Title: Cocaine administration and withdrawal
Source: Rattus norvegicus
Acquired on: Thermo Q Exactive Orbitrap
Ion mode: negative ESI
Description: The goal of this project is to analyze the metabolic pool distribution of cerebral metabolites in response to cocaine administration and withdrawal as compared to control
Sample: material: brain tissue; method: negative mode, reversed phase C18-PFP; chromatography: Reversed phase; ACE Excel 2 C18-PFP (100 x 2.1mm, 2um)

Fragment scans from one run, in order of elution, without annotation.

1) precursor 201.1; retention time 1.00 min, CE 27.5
114.0/1.3
156.0/100.0

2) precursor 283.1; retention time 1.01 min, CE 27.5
151.0/100.0
152.0/4.7

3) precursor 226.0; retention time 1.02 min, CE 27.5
89.1/7.1
110.0/6.3
128.1/5.1
137.0/3.3
146.1/37.4
147.1/1.5
154.1/31.4
163.8/10.8
165.0/18.1
182.0/31.3
183.1/1.8
208.0/100.0
209.1/6.6

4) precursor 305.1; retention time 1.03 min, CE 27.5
111.0/100.0
161.9/1.1

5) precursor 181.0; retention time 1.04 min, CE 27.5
122.1/6.1
137.8/76.1
139.0/4.0
181.0/100.0

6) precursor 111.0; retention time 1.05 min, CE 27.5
111.0/100.0

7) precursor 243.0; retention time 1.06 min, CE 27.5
140.0/1.1
152.9/100.0
183.0/19.1

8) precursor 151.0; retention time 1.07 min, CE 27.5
50.1/23.5
99.9/20.1
106.1/0.6
108.0/1.5
121.0/0.7
123.0/1.0
131.0/0.5
136.1/1.3
151.0/100.0

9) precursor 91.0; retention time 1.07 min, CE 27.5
59.0/7.2
70.9/9.0
88.9/3.8
90.9/100.0

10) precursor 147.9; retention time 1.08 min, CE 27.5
71.0/1.4
91.9/0.7
94.0/0.5
100.0/9.9
104.0/0.9
118.9/2.3
120.0/5.3
121.0/0.7
128.9/5.5
130.0/1.6
146.1/1.1
147.9/100.0

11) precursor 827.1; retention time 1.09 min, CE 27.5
323.1/100.0
443.1/4.6
502.3/6.1
502.9/35.9
545.3/17.0
586.4/5.2
587.0/33.7
604.5/5.8
605.1/10.6
664.9/82.2
707.3/22.7
749.1/33.7
766.9/17.4
809.1/3.7

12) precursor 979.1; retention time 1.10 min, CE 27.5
323.1/7.8
502.9/5.8
587.0/4.0
604.8/3.2
664.9/22.3
665.9/2.5
666.9/2.4
707.4/4.9
749.0/5.6
751.3/1.1
767.0/5.4
827.1/100.0
828.2/4.8
829.0/13.6

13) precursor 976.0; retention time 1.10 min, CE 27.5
323.0/2.8
341.2/1.1
502.7/3.9
513.4/1.1
545.2/1.3
587.2/5.9
605.1/3.3
665.0/25.0
707.2/4.7
749.1/4.8
766.9/6.0
827.0/100.0

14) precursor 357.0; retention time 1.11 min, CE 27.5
275.1/1.2
277.1/100.0
278.0/12.6

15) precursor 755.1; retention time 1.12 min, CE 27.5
272.9/5.9
408.1/100.0
409.1/3.8
426.1/5.9
488.1/3.2
620.0/2.0
657.2/1.9

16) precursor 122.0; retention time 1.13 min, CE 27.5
77.9/6.8
121.9/100.0

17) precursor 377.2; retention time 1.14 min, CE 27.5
134.1/6.9
211.0/4.7
346.1/100.0
347.0/14.7
348.1/2.0

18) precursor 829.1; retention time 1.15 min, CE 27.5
340.9/6.8
383.1/3.5
442.8/8.9
485.1/4.6
503.0/46.4
504.0/8.1
586.9/9.7
604.8/4.7
665.1/100.0
666.2/30.0
707.3/6.4
749.0/21.2
750.0/8.7
767.0/21.9

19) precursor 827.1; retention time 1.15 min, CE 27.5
323.1/3.0
341.0/11.3
383.2/5.2
442.9/9.6
485.1/6.1
503.0/61.0
545.3/3.3
586.9/14.7
604.9/3.8
665.1/100.0
707.2/9.6
748.4/2.5
749.0/36.3
766.9/20.4

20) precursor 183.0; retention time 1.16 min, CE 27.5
164.9/100.0

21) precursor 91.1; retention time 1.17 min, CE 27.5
59.0/5.9
71.0/9.2
88.9/3.6
91.0/100.0

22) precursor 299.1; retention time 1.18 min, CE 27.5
167.0/100.0
168.1/1.6

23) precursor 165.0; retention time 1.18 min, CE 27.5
121.0/2.4
137.0/79.4
138.0/5.2
146.9/0.9
148.9/4.3
164.9/100.0

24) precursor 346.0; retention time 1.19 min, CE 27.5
210.9/100.0

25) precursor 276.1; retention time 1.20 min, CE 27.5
101.0/39.1
114.0/31.2
143.1/5.4
145.1/2.2
156.1/14.2
160.9/81.3
185.9/100.0
186.7/1.3
188.4/1.6
216.0/10.7
231.8/2.5
248.8/1.3
257.1/2.0
258.2/8.2

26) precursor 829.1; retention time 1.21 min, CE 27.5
340.9/12.2
503.0/54.7
504.0/30.3
586.8/12.0
588.1/7.0
604.8/11.1
605.9/8.6
665.0/100.0
666.0/69.5
708.3/8.3
749.0/17.5
750.1/19.1
767.0/17.2
768.1/11.3

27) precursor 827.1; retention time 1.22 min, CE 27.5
340.9/11.9
383.2/6.7
425.0/1.6
443.0/7.9
485.1/5.7
502.9/59.1
545.3/4.6
586.9/12.8
604.5/5.4
605.2/3.4
665.0/100.0
707.2/13.1
749.0/31.5
766.9/23.6

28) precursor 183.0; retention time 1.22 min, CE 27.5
139.0/8.9
140.1/1.4
155.0/1.6
165.0/100.0

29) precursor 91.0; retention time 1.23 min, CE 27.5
59.0/6.9
70.9/9.0
89.0/4.4
90.9/100.0

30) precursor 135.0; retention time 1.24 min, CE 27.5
92.0/2.5
135.0/100.0
